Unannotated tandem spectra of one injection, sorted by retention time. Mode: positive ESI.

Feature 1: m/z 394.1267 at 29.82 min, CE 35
144.0489 (2)
216.0636 (3)
247.9850 (20)
265.0973 (100)
305.2787 (4)
308.2070 (2)
319.1812 (8)
375.3278 (3)
376.2639 (6)

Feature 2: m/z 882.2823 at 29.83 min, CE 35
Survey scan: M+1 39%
311.7842 (36)
429.3212 (26)
591.4312 (70)
733.6011 (24)
737.3571 (31)
753.3785 (69)
787.0898 (100)
820.4579 (43)
826.4510 (84)
864.3234 (31)

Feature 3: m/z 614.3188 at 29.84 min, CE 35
284.6893 (26)
387.2215 (25)
452.1942 (92)
525.3538 (24)
539.2913 (29)
551.0731 (26)
570.0757 (73)
584.5259 (65)
595.6048 (100)
596.3065 (89)

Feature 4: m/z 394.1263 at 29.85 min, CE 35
248.0623 (17)
265.1467 (100)
305.3290 (3)
308.2281 (4)
309.1538 (2)
319.1996 (6)
376.2372 (6)

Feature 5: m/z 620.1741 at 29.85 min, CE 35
283.1812 (26)
293.0189 (12)
311.0963 (69)
329.0737 (13)
416.2589 (8)
440.2175 (54)
458.2484 (100)
490.7068 (10)
491.3553 (16)
602.3491 (13)

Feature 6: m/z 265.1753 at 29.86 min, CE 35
177.0505 (18)
219.1492 (18)
220.1005 (23)
223.7542 (19)
229.0967 (19)
237.1625 (11)
242.1636 (11)
247.1116 (100)
248.1011 (79)
248.9113 (9)

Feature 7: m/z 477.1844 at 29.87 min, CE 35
257.9874 (22)
308.1688 (32)
309.0737 (24)
314.9574 (22)
347.1212 (15)
379.1590 (14)
415.2960 (23)
458.2796 (21)
459.2349 (100)
467.5540 (14)

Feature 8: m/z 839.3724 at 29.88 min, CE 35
443.3650 (34)
485.4130 (10)
497.2164 (5)
539.4400 (7)
575.2792 (68)
617.2747 (8)
671.1157 (13)
707.2750 (100)
749.4827 (20)
821.2613 (8)

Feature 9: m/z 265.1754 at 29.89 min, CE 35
151.0456 (7)
177.0166 (11)
184.0874 (7)
193.1304 (7)
209.2273 (6)
218.7912 (15)
220.0596 (61)
247.0715 (87)
248.1356 (100)
255.9534 (10)

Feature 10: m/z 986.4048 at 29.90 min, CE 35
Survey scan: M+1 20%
290.0551 (6)
330.2053 (29)
462.3442 (16)
590.4709 (18)
594.3847 (21)
722.4688 (100)
726.5182 (24)
818.1418 (6)
854.4773 (74)
950.6310 (4)

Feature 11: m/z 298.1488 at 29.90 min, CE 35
118.9962 (9)
136.0210 (4)
145.0203 (2)
163.0974 (3)
256.8998 (3)
279.2441 (5)
280.2516 (25)
281.0183 (100)

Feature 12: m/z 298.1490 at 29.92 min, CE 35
118.9266 (7)
136.1080 (4)
162.9972 (9)
251.9991 (5)
256.8871 (3)
261.1761 (2)
280.2359 (54)
280.9939 (100)

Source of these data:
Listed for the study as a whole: Petroselinum crispum, blank sample
Mass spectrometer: LTQ-FT (Thermo Fisher Scientific)
Sample: organism: Petroselinum crispum; treatment: cultivation shelf grown; tissue: root; cultivar: Paramount
Dataset: LC-MS analysis of parsley
